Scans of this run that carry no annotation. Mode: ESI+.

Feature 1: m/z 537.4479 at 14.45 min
strong (>30%): 537.449
medium (5-30%): 535.286 240.217 301.196 296.271 501.394 253.228 209.089 345.145 381.141 347.253 176.047 492.187 495.434 352.133 473.741 168.991 311.197
weak (<5%): 261.127 147.026 233.058 381.778 157.091 446.196 299.179 327.202 316.355 151.091 170.908 230.088 322.954 420.943 523.263 535.427 200.930 274.251

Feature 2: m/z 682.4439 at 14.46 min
strong (>30%): 682.444
medium (5-30%): 429.246 226.942 678.920 215.186 437.244 661.752 596.011 235.172 200.194 276.838 680.895 227.106 646.916 647.917 132.978 141.150 642.157 199.194 366.941 439.253 243.930 431.242 256.181 583.345 622.419 653.433 257.239 658.721 592.842

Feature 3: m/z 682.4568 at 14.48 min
strong (>30%): 682.455
weak (<5%): 680.421 640.405 233.165 541.335 467.783 658.089 215.119 623.927 624.692 634.913 221.093 346.958 554.341 662.404 288.185 583.883 132.021 176.057 279.192 628.075 658.443 104.075 225.203 313.179 371.235 243.112 359.190 659.397

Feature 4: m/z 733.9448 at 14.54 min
strong (>30%): 733.943
medium (5-30%): 731.091 730.760 668.889 731.411 158.947 732.387 226.930 309.190 503.242 485.279 459.238 198.040 586.357 611.323 472.327 308.188 609.309 692.071 233.150 588.081 709.408 712.402 492.747 718.383 719.065 117.077 677.372 711.002 360.163 730.411 157.084 267.029 417.298 729.775 545.300

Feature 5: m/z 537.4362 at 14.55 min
strong (>30%): 537.436
medium (5-30%): 535.276 327.198
weak (<5%): 296.273 432.930 190.002 367.097 465.220 497.864 101.065 257.195 535.333 437.945 205.060 200.841 243.109 325.058 255.034 350.003 355.243 392.265 534.303 535.568 280.236 244.024 534.795 132.974 269.921 210.103 210.870 299.286 371.179 284.789 401.204 494.384 535.195

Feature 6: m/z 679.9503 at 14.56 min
strong (>30%): 677.061 678.389 676.423 677.737 553.087 148.032 339.159 367.265 678.066 247.180 669.311 344.226 374.253 315.267 244.145 215.248 519.276 677.678 542.101 672.957 677.487 664.435 445.234 539.328 676.895 279.182 427.316 286.183 371.199 454.335 587.368

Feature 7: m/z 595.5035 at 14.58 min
strong (>30%): 595.504 593.494 158.959
medium (5-30%): 315.213 295.924 271.050 315.182 301.200 393.239 150.010 247.180 355.259 184.978 592.373 351.213 107.961 224.869 176.058 221.996 223.949 271.256 327.222 368.275 241.992 425.155 501.352 512.324 539.975

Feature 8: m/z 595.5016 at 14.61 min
strong (>30%): 595.501
medium (5-30%): 593.493 395.200 363.040 103.069 175.125 338.328 459.811 523.574 158.959 389.298 454.867 326.363 243.220 281.236 391.108
weak (<5%): 217.098 463.376 189.038 161.105 398.367 317.118 372.321 292.854

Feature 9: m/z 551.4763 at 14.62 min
strong (>30%): 551.479
medium (5-30%): 505.301 227.008 487.350 184.874 512.247 284.241 449.111 217.075 245.078 316.184 163.041 548.329 177.000 354.966 158.970 387.207 549.498 325.227 497.322 291.193 447.133 549.415 413.109 549.345 155.097 311.248

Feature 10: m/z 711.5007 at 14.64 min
strong (>30%): 711.501
medium (5-30%): 689.747 158.091 437.771 473.304 373.244 177.111 294.954 117.093 708.458
weak (<5%): 441.204 493.340 687.458 409.254 692.124 653.439 227.171 236.247 497.268 569.452 228.162 639.445 676.050 704.358

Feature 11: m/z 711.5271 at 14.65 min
strong (>30%): 711.525
medium (5-30%): 392.261 429.287 320.074 287.241 676.987 686.145 453.373 687.149
weak (<5%): 567.447 358.347 678.695 250.188 454.368 708.624 631.958 177.127 371.241 704.028 349.919 375.326 682.517 704.223 257.265 478.567 688.826 316.231 668.470 683.541 607.421 639.954 670.970

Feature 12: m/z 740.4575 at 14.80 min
strong (>30%): 740.457
medium (5-30%): 141.150 331.165 737.461 151.066 331.128 257.166 736.765 314.015 580.300 257.217 653.889 691.441 296.873 736.862 233.156 738.427 235.148 654.885 159.123 270.254 309.187 675.421 325.162 496.143 504.274 231.040 218.163 462.236 695.068 243.205

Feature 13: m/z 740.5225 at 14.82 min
strong (>30%): 740.520
medium (5-30%): 257.163 230.133 709.966 305.243 201.206 682.141 371.240 722.961 737.522 737.803 177.108 256.202 235.172 733.580 737.332 372.239 241.228 268.194 287.198 621.437 354.986 706.004 233.177 400.244 417.226 705.967 738.212 696.781 738.461 257.246 601.374 503.319 507.349 669.476 737.953

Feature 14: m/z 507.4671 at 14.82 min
strong (>30%): 507.466
medium (5-30%): 505.336 327.227 505.451 337.153 196.101 319.786 203.065 505.402 252.237 382.269 374.239 269.256 268.275 336.263 443.223 464.519 504.441 255.062 373.217 240.275 158.960 505.654 448.390 169.051 422.677 503.952 259.163 371.219 437.201 325.205 449.190 315.153 504.497 177.113 325.140

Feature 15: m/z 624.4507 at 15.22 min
strong (>30%): 622.032
medium (5-30%): 624.445 540.009 477.991 558.016 415.969 393.971 475.993 622.110
weak (<5%): 349.969 455.984 351.969 184.980 621.422 563.043 416.974 590.766 599.407 291.933 622.946 177.105 267.065 595.826 243.941 289.947 292.917 413.988 520.041 594.938 248.998 191.965 493.578 479.017

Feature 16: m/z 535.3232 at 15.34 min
strong (>30%): 535.321
medium (5-30%): 343.219 533.472 204.037 233.072 533.268 256.936 202.982 139.940 259.161 445.170 193.138 251.037 268.261 532.374 270.283 488.340 299.142 311.254 365.169 531.384 269.268 268.310 496.026 349.044 470.125 489.905 194.026 296.285 449.231 259.129 486.453 381.153 307.130 355.989 371.222

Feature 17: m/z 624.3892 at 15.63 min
strong (>30%): 621.977
medium (5-30%): 624.396 477.947 413.934 539.962 393.937 415.928 269.907 557.968 475.954 395.920 617.202 350.212 351.929 622.376 540.970 558.981
weak (<5%): 601.072 269.951 270.978 309.933 520.960 373.935 291.904 198.107 190.055 325.185 517.961 349.935 510.595 209.954 243.094 289.919 385.243 270.919 394.948

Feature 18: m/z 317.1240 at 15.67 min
strong (>30%): 317.125
medium (5-30%): 272.119 133.076 176.067 204.183 198.088 256.257 315.196 184.887 107.086 166.979 274.234 298.159 193.159 249.125 259.116 186.974 271.208 102.128 278.139 294.839 173.104 259.208 296.076 137.923 252.854

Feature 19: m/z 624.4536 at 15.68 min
strong (>30%): 622.037
medium (5-30%): 477.993 624.447 540.016 541.017 456.004 558.026 413.975 274.935 395.976 331.958 291.942
weak (<5%): 293.227 558.066 165.025 336.272 540.074 292.921 489.315 595.449 227.092 329.960 309.954 349.963 461.281 267.941 517.339 315.250 246.930 250.916 414.996 373.975 245.937 546.271

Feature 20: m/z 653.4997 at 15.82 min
strong (>30%): 653.495 651.014 242.196 166.098 301.295 303.196 642.274 316.743 467.347 455.222 327.240 387.262
medium (5-30%): 327.158 358.990 497.469 628.794 220.169 517.164 609.445 389.326 561.439 628.834

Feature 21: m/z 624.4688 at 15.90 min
strong (>30%): 622.047
medium (5-30%): 540.024 624.469 622.117 456.009 309.963 373.240 373.968 248.988 141.168 478.001 324.227 476.000 621.453 257.258 620.472 331.962
weak (<5%): 413.984 558.031 398.256 158.974 241.047 292.942 519.841 416.031 559.028 207.990 415.991 207.008 558.111 396.960

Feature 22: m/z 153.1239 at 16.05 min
strong (>30%): 153.124
medium (5-30%): 125.090 125.070 98.074 136.081 111.083 138.099 96.072 109.064

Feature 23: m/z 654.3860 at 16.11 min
strong (>30%): 158.947 654.391 148.967 652.384 652.700 177.089 272.866 213.089 294.186 473.302 551.312 216.939 205.113 301.189 524.293 615.452 147.982 629.690 117.078 399.288 634.833 607.636 611.356 189.003 161.993 652.741 407.023 452.088

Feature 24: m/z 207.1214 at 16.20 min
strong (>30%): 148.086 165.112 124.086
medium (5-30%): 149.068 166.093 125.068 136.082 205.117 205.167 162.105 207.121 95.087 124.049 166.983 137.090 121.067 149.812 166.112 137.071 146.072 151.068 167.114 189.109 107.061 152.132 135.015 163.081 194.976 190.146 189.084 191.096 126.095 81.027 150.068 134.920 146.981

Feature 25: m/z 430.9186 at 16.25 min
strong (>30%): 158.965 226.952
medium (5-30%): 90.974 241.951 294.047 328.141 369.216 385.171 371.167 184.888 252.963 265.197 291.082 156.032 166.058 310.180 119.912 171.000 207.032 391.258 271.073 157.017 304.799 206.061 261.105 184.079 218.041 167.010 185.015 228.024 255.985 387.210 124.999 226.095 95.056 345.065

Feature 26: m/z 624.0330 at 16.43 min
strong (>30%): 622.028
medium (5-30%): 540.005 477.988
weak (<5%): 558.013 475.992 393.969 624.032 455.987 413.976 331.953 415.971 541.007

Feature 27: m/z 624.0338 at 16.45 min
strong (>30%): 622.029
medium (5-30%): 540.005
weak (<5%): 558.015 477.989 393.969 475.994 624.035 455.985

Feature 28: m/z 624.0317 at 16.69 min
strong (>30%): 622.029
medium (5-30%): 540.004
weak (<5%): 477.987 558.014 475.991 393.968 624.031 455.986

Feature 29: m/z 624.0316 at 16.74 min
strong (>30%): 622.029
medium (5-30%): 540.004
weak (<5%): 477.987 558.015 475.992 393.969 455.986 624.032

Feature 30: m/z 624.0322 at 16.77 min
strong (>30%): 622.029
medium (5-30%): 540.004
weak (<5%): 477.987 558.014 475.992 455.986 393.968

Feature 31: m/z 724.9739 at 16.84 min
strong (>30%): 701.959 703.956
medium (5-30%): 702.968 711.957 681.948 582.014 622.022 663.944 433.733 602.025 302.818 230.891 684.967 683.939 302.729 661.951 583.031 632.600 637.954 713.978 694.921 365.831 222.902 429.904 179.067 548.567 583.714 685.961 320.806 551.551 610.574 519.307 659.128 133.957 340.808 628.205

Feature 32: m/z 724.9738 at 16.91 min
strong (>30%): 701.958 703.955 622.028
medium (5-30%): 683.943 602.012 711.950 233.938 704.952 620.368 583.191 229.903 414.798 598.036 622.161 684.922 204.881 528.438 561.000 387.858 554.084 221.896 568.698 514.318 573.063 712.943 232.936 384.830 576.575 684.272 702.964 141.996 318.793 230.883 619.161 676.738 308.777

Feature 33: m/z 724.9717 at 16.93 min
strong (>30%): 701.954 703.956
medium (5-30%): 713.958 582.014 711.943 702.955 622.036 712.942 602.024 617.935 724.966 681.943 266.909 592.594 647.047 204.918 490.896 390.862 603.042 683.943 535.921 435.722 530.505 557.805 694.769 414.951 637.990 460.718 331.855 170.963 392.924 196.942 585.877 664.932 158.978 622.079

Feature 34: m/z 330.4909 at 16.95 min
strong (>30%): 190.871 172.860 202.872 246.860 218.868 208.882 226.890 264.872
medium (5-30%): 220.885 282.882 162.874 236.879 200.867 128.870 218.828 201.865 144.868 132.943 171.868 207.884 237.885 179.881 160.858 173.869 254.884 157.892 204.873 189.879 229.885 217.894 131.936 185.958 246.904 247.862 235.866 266.834

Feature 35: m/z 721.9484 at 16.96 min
strong (>30%): 701.960 711.953
medium (5-30%): 702.958 637.940 644.017 602.017 321.825 622.024 374.797 703.974 619.665 246.860 277.899 631.268 686.656 349.940 521.960 222.899 347.816 420.069 492.364 444.815 668.643 562.180 623.943 630.494 464.077 551.280 683.966 698.000 174.905 352.779 438.736 704.580 188.919 208.884

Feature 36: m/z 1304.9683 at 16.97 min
strong (>30%): 701.958 703.958
medium (5-30%): 711.956 702.959 1304.975 683.955 713.943 684.968 681.957 622.026 684.111 704.962 685.941 965.075 270.872
weak (<5%): 709.353 624.022 701.755 722.997 695.047 901.969 527.880 712.123 682.962 230.887 483.115 526.730 637.697 725.983 686.047 712.954 660.072 712.025 582.014 324.892 674.599

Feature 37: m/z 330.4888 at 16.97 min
strong (>30%): 190.870 208.884 172.861 202.871 226.892 264.870 200.866
medium (5-30%): 282.880 246.861 180.888 254.888 189.880 173.865 228.875 156.863 247.864 192.873 201.866 218.869 128.871 144.868 209.885 156.887 236.876 202.896 216.891 210.929 220.085 235.874 327.168 213.886 236.915 135.941 170.873 232.859 174.860

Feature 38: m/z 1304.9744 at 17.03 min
strong (>30%): 701.961 703.957
medium (5-30%): 622.027 683.952 702.959 711.954 1304.979 704.965 582.013 681.937 916.529 684.967 768.674 245.977 684.018 713.958
weak (<5%): 882.565 473.088 520.517 717.945 314.990 559.313 248.089 619.076 517.835 623.059 714.944 534.721 793.143 475.928 960.037 187.000 312.997 354.005 454.217 665.937

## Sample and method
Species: Homo sapiens
Mass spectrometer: maXis
Material: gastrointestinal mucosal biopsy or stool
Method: aqueous extract, maXis
Title: Human dataset
Tags: Human, Gastrointestinal tract
